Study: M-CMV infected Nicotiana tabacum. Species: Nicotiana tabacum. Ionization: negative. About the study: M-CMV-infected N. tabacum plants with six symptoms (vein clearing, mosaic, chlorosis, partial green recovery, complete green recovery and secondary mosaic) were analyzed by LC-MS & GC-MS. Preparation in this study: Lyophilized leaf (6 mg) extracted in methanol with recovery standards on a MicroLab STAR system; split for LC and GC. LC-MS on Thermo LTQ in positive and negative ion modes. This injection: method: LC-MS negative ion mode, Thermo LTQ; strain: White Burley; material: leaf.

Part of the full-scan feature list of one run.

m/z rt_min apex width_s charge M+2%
836.8 2.88 6.2e2 3 - -
463.5 2.88 6.1e2 4 - -
299.2 2.89 1.7e3 3 - -
229.1 2.89 1.5e3 3 - -
431.3 2.89 1.2e3 3 1 -
205.1 2.90 1.5e3 3 - -
333.1 2.91 1.6e3 3 1 -
708.4 2.91 7.6e2 4 - -
379.2 2.92 2.9e3 2 1 13
493.4 2.92 2.8e3 3 1 23
305.3 2.92 2.0e3 2 - -
442.2 2.92 1.0e3 5 - -
343.3 2.92 1.0e3 6 - -
563.2 2.92 9.1e2 2 - -
497.1 2.92 8.3e2 5 - -
436.3 2.92 7.4e2 8 - -
585.9 2.92 7.2e2 5 1 -
462.4 2.92 6.6e2 4 - -
505.3 2.92 5.3e2 4 - -
382.3 2.92 5.3e2 7 - -
284.1 2.92 4.5e3 4 - -
578.1 2.92 4.2e3 1 1 18
363.3 2.92 3.7e3 2 1 -
415.3 2.92 3.0e3 1 1 -
495.1 2.92 1.7e3 3 - -
329.3 2.92 1.3e3 4 - -
644.4 2.92 1.3e3 2 - -
567.0 2.92 1.2e3 3 - -
259.4 2.92 1.1e3 2 - -
507.1 2.92 1.0e3 4 - -
498.4 2.92 8.9e2 3 - -
716.3 2.92 7.8e2 2 - -
309.2 2.92 7.2e2 8 - -
632.2 2.92 6.2e2 9 - -
175.3 2.93 3.5e3 3 - -
385.2 2.93 3.4e3 3 1 -
856.9 2.93 3.2e3 2 1 -
825.1 2.93 3.2e3 3 - -
464.1 2.93 2.9e3 4 1 22
638.1 2.93 2.9e3 4 1 -
854.8 2.93 2.5e3 3 - -
453.1 2.93 2.1e3 3 - -
451.1 2.93 2.0e3 3 - -
378.2 2.93 1.9e3 3 - -
300.2 2.93 1.5e3 3 - -
258.1 2.93 1.5e3 3 - -
233.4 2.93 1.5e3 3 - -
383.4 2.93 1.5e3 4 - -
359.3 2.93 1.2e3 3 - -
486.8 2.93 1.1e3 2 - -
257.2 2.93 9.3e2 4 - -
861.3 2.93 8.3e2 3 - -
698.5 2.93 8.3e2 3 - -
847.9 2.93 8.1e2 1 - -
330.2 2.93 7.4e2 4 - -
360.3 2.93 6.8e2 6 - -
570.1 2.93 6.6e2 2 - -
510.8 2.93 5.6e2 2 - -
841.1 2.94 3.6e3 2 1 -
839.0 2.94 3.6e3 2 - -
439.1 2.94 3.6e3 2 1 29
843.1 2.94 2.8e3 2 1 -
624.2 2.94 2.0e3 3 1 -
296.1 2.94 1.9e3 2 - -
859.0 2.94 1.8e3 2 1 -
641.9 2.94 1.7e3 3 1 -
538.1 2.94 1.3e3 4 - -
373.2 2.94 1.2e3 4 - -
460.3 2.94 1.2e3 2 - -
433.3 2.94 1.1e3 8 - -
626.1 2.94 1.1e3 1 - -
544.2 2.94 1.0e3 1 - -
873.1 2.94 9.8e2 2 - -
342.3 2.94 8.5e2 5 - -
514.9 2.94 8.5e2 3 - -
541.1 2.94 7.8e2 3 - -
565.2 2.94 7.0e2 7 - -
508.2 2.94 6.7e2 2 - -
455.2 2.94 6.6e2 5 - -
196.2 2.94 6.4e2 9 - -
347.3 2.94 2.9e3 2 - -
640.0 2.94 2.9e3 3 1 -
536.1 2.94 2.7e3 3 - -
485.2 2.94 1.3e3 4 - -
322.3 2.94 9.5e2 2 - -
407.2 2.94 8.3e2 3 - -
286.1 2.94 7.9e2 3 - -
850.1 2.94 7.5e2 1 - -
849.1 2.94 7.4e2 4 - -
535.0 2.94 7.2e2 2 - -
542.1 2.94 6.6e2 5 - -
557.2 2.94 5.8e2 9 1 -
631.3 2.94 5.3e2 7 - -
467.3 2.95 2.2e3 2 - -
285.1 2.95 1.4e3 4 - -
215.2 2.95 1.3e3 2 - -
384.2 2.95 1.0e3 8 - -
316.3 2.95 1.0e3 3 - -
531.3 2.95 8.0e2 1 - -
272.1 2.95 7.5e2 7 - -
